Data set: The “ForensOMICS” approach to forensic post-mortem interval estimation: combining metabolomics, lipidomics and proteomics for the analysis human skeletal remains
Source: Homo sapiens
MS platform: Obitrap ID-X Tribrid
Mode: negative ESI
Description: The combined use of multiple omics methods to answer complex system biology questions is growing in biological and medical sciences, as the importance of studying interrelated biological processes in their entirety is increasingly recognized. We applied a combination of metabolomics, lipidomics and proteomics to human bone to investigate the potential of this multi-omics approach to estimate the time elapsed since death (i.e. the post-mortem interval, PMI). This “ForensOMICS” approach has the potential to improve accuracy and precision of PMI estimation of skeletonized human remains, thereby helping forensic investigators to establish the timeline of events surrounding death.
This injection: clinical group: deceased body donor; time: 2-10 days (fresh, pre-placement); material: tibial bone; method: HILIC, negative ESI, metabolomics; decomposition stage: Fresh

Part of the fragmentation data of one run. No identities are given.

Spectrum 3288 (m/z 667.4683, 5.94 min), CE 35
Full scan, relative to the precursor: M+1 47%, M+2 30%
strong (>30%): 645.527 269.814 267.800 266.182 262.801 175.119 140.889 123.055

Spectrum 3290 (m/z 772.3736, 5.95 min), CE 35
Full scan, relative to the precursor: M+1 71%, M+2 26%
strong (>30%): 726.477 594.381 462.285 158.975 100.933
medium (5-30%): 738.109 652.183 420.303 284.276 181.791 115.920 105.096 94.117

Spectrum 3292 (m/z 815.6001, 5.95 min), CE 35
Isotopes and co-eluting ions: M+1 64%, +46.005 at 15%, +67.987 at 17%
strong (>30%): 815.601
medium (5-30%): 792.154 779.814 741.767 695.467 585.232 524.170 495.202 387.190 383.120 282.982 281.247 253.215 195.999 182.937 123.135 121.063 112.113

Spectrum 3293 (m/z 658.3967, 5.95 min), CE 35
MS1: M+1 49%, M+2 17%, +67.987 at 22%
strong (>30%): 614.393 482.295 481.298
medium (5-30%): 480.292 464.285 421.356 377.236 228.215 227.914 176.092

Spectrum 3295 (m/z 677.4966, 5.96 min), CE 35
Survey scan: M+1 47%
strong (>30%): 655.846 491.688 409.811 317.898 282.838 236.828 228.877 85.115

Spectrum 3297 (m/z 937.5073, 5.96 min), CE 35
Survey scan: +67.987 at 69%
strong (>30%): 722.647 430.323 286.914 140.853 123.123 116.148 112.985 108.010

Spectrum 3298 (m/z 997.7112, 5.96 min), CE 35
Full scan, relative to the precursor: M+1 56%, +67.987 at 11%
strong (>30%): 362.077 301.051 292.898 255.232 180.165 109.046

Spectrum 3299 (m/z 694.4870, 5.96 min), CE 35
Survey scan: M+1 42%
strong (>30%): 437.490 364.907 299.165 254.184 110.079

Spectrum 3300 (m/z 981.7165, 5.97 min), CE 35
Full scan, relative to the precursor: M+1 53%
strong (>30%): 701.591 550.133 523.122 458.023 434.737 430.022 293.210 292.041 290.909 259.036 255.232 252.714

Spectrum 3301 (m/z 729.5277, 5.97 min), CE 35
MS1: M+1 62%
strong (>30%): 316.158 150.072 139.030 137.921 113.024

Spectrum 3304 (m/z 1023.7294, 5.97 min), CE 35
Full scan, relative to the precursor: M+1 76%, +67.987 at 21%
strong (>30%): 281.247
medium (5-30%): 395.668 339.667 178.992 161.875 153.957 134.831 126.974 113.960

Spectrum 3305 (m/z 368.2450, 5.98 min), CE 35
strong (>30%): 324.092 296.097 224.076 199.044
medium (5-30%): 268.066 139.887 131.967 94.068 83.119 61.955

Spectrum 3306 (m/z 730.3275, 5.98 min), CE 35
strong (>30%): 684.436 594.385 552.339 462.288
medium (5-30%): 504.527 461.764 447.279 390.855 377.105 331.774 277.750 266.843 164.176 158.976 132.990 115.921 100.934

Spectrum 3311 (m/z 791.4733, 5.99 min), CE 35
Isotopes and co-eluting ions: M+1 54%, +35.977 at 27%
strong (>30%): 767.376 745.395 731.567 719.185 481.490 428.065 369.937 336.221 326.877 321.834 253.215 218.084 164.107 158.974 131.164 123.152 115.920 100.933
medium (5-30%): 142.991 132.121 99.891

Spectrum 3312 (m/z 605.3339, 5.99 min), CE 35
strong (>30%): 158.975 115.920 100.933
medium (5-30%): 421.004 379.299 148.843 112.985 95.881

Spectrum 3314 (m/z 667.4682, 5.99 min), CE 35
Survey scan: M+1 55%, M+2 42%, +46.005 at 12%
strong (>30%): 650.305 512.228 400.870 274.079 201.177 182.053 155.947 125.107 96.066

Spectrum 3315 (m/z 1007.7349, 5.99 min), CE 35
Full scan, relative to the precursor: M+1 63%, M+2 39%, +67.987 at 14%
strong (>30%): 875.440 694.480 590.955 541.255 510.097 497.311 329.145 281.247 178.898 177.838
medium (5-30%): 185.886 177.855 173.849 123.851 116.975

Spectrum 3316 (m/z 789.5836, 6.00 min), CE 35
strong (>30%): 789.583 671.132 336.788 295.940 287.846 240.209 238.736 150.066 95.124 94.862

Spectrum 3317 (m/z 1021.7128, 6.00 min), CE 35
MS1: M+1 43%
strong (>30%): 656.272 500.789 369.700 335.704 248.208 237.995 215.848 148.898

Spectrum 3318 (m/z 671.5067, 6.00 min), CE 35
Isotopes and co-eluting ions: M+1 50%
strong (>30%): 546.791 501.958 448.172 360.434 230.062 98.896 90.038 88.883

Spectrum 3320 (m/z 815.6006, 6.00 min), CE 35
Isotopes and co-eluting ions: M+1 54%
strong (>30%): 815.601
medium (5-30%): 796.591 276.177 167.158 145.087 123.092 112.985 98.989

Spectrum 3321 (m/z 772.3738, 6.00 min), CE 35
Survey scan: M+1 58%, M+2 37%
strong (>30%): 726.478 594.381 462.284 158.974 115.920 100.933
medium (5-30%): 757.912 635.885 622.891 595.622 543.588 450.701 282.701 123.923 104.936 99.956 99.886 92.121

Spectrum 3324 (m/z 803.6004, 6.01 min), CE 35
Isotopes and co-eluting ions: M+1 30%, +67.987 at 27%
strong (>30%): 803.599
medium (5-30%): 783.344 619.217 494.417 468.529 466.661 394.459 132.122 112.985 100.933 90.889

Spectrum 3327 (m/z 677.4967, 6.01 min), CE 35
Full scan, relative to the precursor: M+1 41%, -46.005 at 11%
strong (>30%): 492.146 397.428 365.404 297.176 175.956 162.900 125.125 84.006

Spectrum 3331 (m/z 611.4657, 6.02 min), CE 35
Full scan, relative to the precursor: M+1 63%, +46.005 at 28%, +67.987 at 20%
strong (>30%): 611.465
medium (5-30%): 565.374 409.852 246.916 170.849 126.910

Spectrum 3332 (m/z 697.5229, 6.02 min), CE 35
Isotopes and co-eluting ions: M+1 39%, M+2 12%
strong (>30%): 570.761 480.296 465.456 308.916 281.247 256.982 234.932 183.901 160.009 146.185

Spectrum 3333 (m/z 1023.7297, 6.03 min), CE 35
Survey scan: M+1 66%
strong (>30%): 942.995 717.229 281.247 201.968
medium (5-30%): 533.097 321.013 279.931 276.792 274.862 241.170 173.815 151.985 133.902

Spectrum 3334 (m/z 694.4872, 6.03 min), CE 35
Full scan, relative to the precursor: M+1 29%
strong (>30%): 687.487 410.504 352.659 347.894 213.270 189.955 153.181 123.862 112.883 94.060

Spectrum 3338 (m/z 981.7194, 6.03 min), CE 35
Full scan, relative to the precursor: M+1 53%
strong (>30%): 775.266 474.102 437.920 413.779 413.151 401.980 396.113 391.309 358.655 328.832 293.211 255.231 246.049 173.924 107.986

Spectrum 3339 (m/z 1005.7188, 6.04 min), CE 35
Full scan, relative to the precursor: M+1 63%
strong (>30%): 911.464 756.206 649.495 619.682 263.060 258.144 168.111 158.933 153.194 147.146 131.036 123.151 119.055 113.036

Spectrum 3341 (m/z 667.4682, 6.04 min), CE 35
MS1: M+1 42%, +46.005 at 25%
strong (>30%): 493.192 341.695 285.692 112.985 94.881

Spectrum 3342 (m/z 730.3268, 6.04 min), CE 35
strong (>30%): 684.436 594.386 552.339 462.288 158.976 100.934
medium (5-30%): 598.048 442.117 375.238 300.901 261.084 211.208 115.921 104.140

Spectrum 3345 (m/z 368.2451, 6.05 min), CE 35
strong (>30%): 324.092 296.097 224.076
medium (5-30%): 359.323 268.065 264.138 264.033 232.277 213.138 199.044 183.050 167.160 156.998 105.954

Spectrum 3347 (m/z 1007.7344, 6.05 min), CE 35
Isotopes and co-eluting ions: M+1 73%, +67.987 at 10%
strong (>30%): 281.247
medium (5-30%): 590.044 438.874 424.737 305.218 104.016 99.895

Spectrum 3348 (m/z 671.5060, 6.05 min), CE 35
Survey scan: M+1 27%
strong (>30%): 497.926 412.231 344.338 277.227 266.256 259.969 219.045 184.237 183.039 122.047 84.975 82.063

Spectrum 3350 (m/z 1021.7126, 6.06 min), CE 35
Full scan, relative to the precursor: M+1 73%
strong (>30%): 824.434 382.317 338.119 327.109 309.892 281.246 247.746 238.821 114.135

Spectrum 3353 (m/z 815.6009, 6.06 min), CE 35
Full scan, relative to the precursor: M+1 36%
strong (>30%): 815.600
medium (5-30%): 647.334 490.536 445.805 361.221 279.231 278.765 197.117 188.853 106.920 100.054 96.959

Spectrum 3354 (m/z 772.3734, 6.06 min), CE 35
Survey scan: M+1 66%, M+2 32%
strong (>30%): 726.477 594.380 462.284 158.974 100.933
medium (5-30%): 501.965 447.400 402.655 378.124 253.874 214.221 124.864 115.920 107.134
weak (<5%): 86.095 85.991

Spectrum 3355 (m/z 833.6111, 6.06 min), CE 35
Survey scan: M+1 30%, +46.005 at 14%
strong (>30%): 833.609
medium (5-30%): 726.870 655.347 646.273 484.781 435.978 299.015 281.246 269.096 260.756 230.234 128.049 116.075 112.985 89.047

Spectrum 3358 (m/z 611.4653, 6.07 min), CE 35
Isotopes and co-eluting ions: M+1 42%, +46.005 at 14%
strong (>30%): 611.466 391.231
medium (5-30%): 565.376 515.315 243.123 225.112 122.069 89.909
